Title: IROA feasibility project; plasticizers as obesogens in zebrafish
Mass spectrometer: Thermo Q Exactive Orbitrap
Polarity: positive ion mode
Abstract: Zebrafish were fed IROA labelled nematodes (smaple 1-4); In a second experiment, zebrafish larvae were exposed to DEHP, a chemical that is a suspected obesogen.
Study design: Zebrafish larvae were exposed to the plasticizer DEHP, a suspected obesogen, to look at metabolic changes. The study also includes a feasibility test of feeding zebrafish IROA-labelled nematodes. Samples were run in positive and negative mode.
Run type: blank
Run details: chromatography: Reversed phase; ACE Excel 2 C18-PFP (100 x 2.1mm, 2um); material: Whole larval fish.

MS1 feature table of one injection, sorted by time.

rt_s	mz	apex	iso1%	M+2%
648	109.065	4.0e4	-	-
648	151.112	5.4e4	-	-
648	211.133	4.2e4	-	-
648	343.114	3.6e4	-	-
649	83.037	4.5e4	-	-
649	327.141	2.2e5	15	-
649	365.192	4.2e4	20	-
650	339.140	1.3e5	16	-
650	83.037	5.4e4	-	-
650	73.532	6.5e4	-	-
651	325.161	3.9e4	-	-
651	90.504	6.1e4	-	-
651	263.162	3.7e4	-	-
652	90.506	6.4e4	-	-
653	427.264	4.1e4	-	-
653	148.549	2.1e5	-	-
653	127.056	1.9e5	-	-
653	106.041	1.2e5	-	-
653	501.245	5.2e4	16	-
653	357.141	5.1e4	-	-
653	277.211	4.2e4	-	-
653	123.117	3.8e4	-	-
653	84.045	3.7e4	-	-
653	115.047	2.3e5	-	-
653	261.087	1.9e5	14	-
653	136.062	1.9e5	-	-
653	276.118	1.9e5	13	-
653	88.023	1.8e5	-	-
653	311.127	1.6e5	15	-
653	215.578	1.5e5	19	-
653	255.065	1.4e5	10	-
653	193.583	8.0e4	-	-
653	529.247	6.5e4	26	-
653	171.588	5.7e4	-	-
653	128.551	4.7e4	-	-
653	329.137	4.4e4	-	-
653	118.566	4.2e4	-	-
653	133.099	3.8e4	-	-
653	507.266	1.8e5	27	5
653	127.571	8.6e4	-	-
653	131.084	6.5e4	-	-
653	179.539	4.8e4	-	-
653	127.123	3.7e4	-	-
654	169.063	2.5e5	13	-
654	199.108	1.7e5	-	-
654	157.555	1.3e5	-	-
654	147.570	1.2e5	-	-
654	352.154	9.0e4	-	-
654	198.104	7.9e4	-	-
654	334.185	7.6e4	-	-
654	296.090	5.5e4	-	-
654	223.169	4.0e4	-	-
654	134.540	5.4e4	-	-
654	467.093	5.3e4	25	-
654	108.536	4.4e4	-	-
654	185.153	7.0e4	-	-
655	369.189	1.1e5	23	-
655	90.502	5.8e4	-	-
655	171.138	4.6e4	-	-
656	82.022	1.7e5	-	-
656	102.061	9.5e4	-	-
656	90.549	6.3e4	-	-
656	239.127	4.9e4	-	-
656	227.128	3.6e4	-	-
656	261.109	1.8e5	15	-
657	89.507	1.3e5	-	-
657	99.014	5.1e4	-	-
657	82.022	1.4e5	-	-
657	163.075	6.0e4	-	-
657	73.532	5.9e4	-	-
658	313.236	2.6e5	21	-
658	268.225	2.4e5	17	-
658	293.136	7.3e4	18	-
658	163.111	6.9e4	-	-
658	205.614	3.1e5	25	-
658	353.228	2.9e5	22	-
658	226.127	1.8e5	27	-
658	82.022	1.6e5	-	-
658	185.153	7.9e4	13	-
658	207.135	5.8e4	-	-
658	348.275	5.3e4	21	-
658	288.179	4.4e4	-	-
658	167.143	3.9e4	-	-
659	102.007	8.8e4	-	-
659	387.274	5.5e4	-	-
659	366.284	9.0e4	24	-
659	166.112	5.1e4	-	-
659	125.096	3.8e4	-	-
660	371.239	6.6e4	-	-
660	90.507	6.5e4	-	-
660	202.216	3.4e5	12	-
660	385.183	1.1e5	17	-
660	349.257	5.5e4	21	-
660	89.507	1.3e5	-	-
660	99.055	1.2e5	-	-
660	73.532	7.5e4	-	-
660	176.083	5.8e4	-	-
661	231.158	1.4e5	12	-
661	253.104	1.0e5	-	-
661	213.148	8.0e4	-	-
661	343.114	4.9e4	-	-
661	327.141	2.6e5	16	-
661	73.532	5.8e4	-	-
662	369.189	5.6e4	-	-
662	309.166	4.9e4	-	-
662	200.073	3.7e4	-	-
663	102.007	9.0e4	-	-
663	90.521	5.8e4	-	-
664	239.127	1.2e5	16	-
664	163.075	7.3e4	-	-
664	341.157	5.5e4	-	-
664	195.065	4.7e4	-	-
665	163.039	1.1e5	12	-
665	73.532	5.4e4	-	-
665	406.286	4.0e4	-	-
665	226.127	1.6e5	28	-
665	322.186	8.4e4	-	-
665	348.274	6.1e4	-	-
665	205.614	3.0e5	25	-
665	313.236	3.0e5	21	4
665	353.228	2.9e5	20	-
665	89.507	1.2e5	-	-
665	284.961	6.4e4	-	-
665	343.114	5.1e4	-	-
665	295.227	2.6e5	19	-
665	385.182	1.6e5	18	-
665	286.958	5.7e4	-	-
665	90.503	5.3e4	-	-
666	328.145	7.1e4	-	-
666	427.264	3.5e5	25	5
666	405.285	1.8e5	-	-
666	222.120	7.2e4	28	-
666	111.080	5.8e4	-	-
666	243.158	3.8e4	-	-
666	387.274	6.2e4	25	-
667	192.138	1.4e5	13	-
667	343.187	3.8e4	-	-
667	195.174	2.9e5	16	-
667	235.166	2.2e5	15	-
667	177.164	1.7e5	13	-
667	73.532	6.1e4	-	-
667	221.132	3.8e4	-	-
667	213.185	3.9e4	-	-
667	381.131	1.7e5	24	-
667	82.022	1.5e5	-	-
667	199.169	8.7e4	-	-
667	616.460	7.2e4	35	-
667	397.104	5.2e4	22	-
667	359.147	4.2e4	-	-
667	181.159	3.8e4	-	-
668	181.086	8.5e4	-	-
668	151.148	9.9e4	10	-
668	293.171	9.2e4	-	-
668	169.159	6.6e4	-	-
668	237.145	6.5e4	-	-
668	215.163	6.3e4	-	-
668	197.153	5.8e4	-	-
668	271.190	4.5e4	-	-
669	253.081	1.1e5	11	-
669	209.092	6.0e4	-	-
670	311.146	2.0e5	16	-
670	169.533	1.1e5	21	-
670	385.183	9.6e4	-	-
670	263.055	4.2e4	-	-
670	325.027	3.8e4	-	-
670	181.041	2.4e5	24	-
670	224.063	8.9e4	-	-
670	160.527	8.8e4	21	-
670	225.060	4.9e4	-	-
671	171.138	7.9e4	-	-
671	178.035	1.0e5	-	-
671	90.506	5.9e4	-	-
671	149.521	4.3e4	-	-
671	180.547	4.1e4	-	-
671	240.086	3.6e4	-	-
671	172.169	3.5e5	11	-
671	318.130	2.7e5	17	-
671	89.507	1.4e5	-	-
671	312.141	8.3e4	13	-
671	160.034	5.5e4	-	-
671	179.070	5.3e4	-	-
671	136.075	4.2e4	-	-
672	293.171	1.2e5	17	-
672	123.049	1.0e5	-	-
672	341.157	7.1e4	-	-
672	157.122	6.1e4	-	-
672	369.189	8.3e4	29	-
672	271.190	5.3e4	-	-
672	82.022	1.5e5	-	-
673	79.018	3.0e5	-	-
674	90.503	5.4e4	-	-
674	73.532	6.0e4	-	-
674	301.200	4.2e4	-	-
674	216.231	3.9e4	-	-
674	155.106	1.3e5	10	-
674	89.507	1.1e5	-	-
674	99.014	4.6e4	-	-
674	183.137	4.2e4	-	-
675	73.532	6.7e4	-	-
675	165.113	5.9e4	-	-
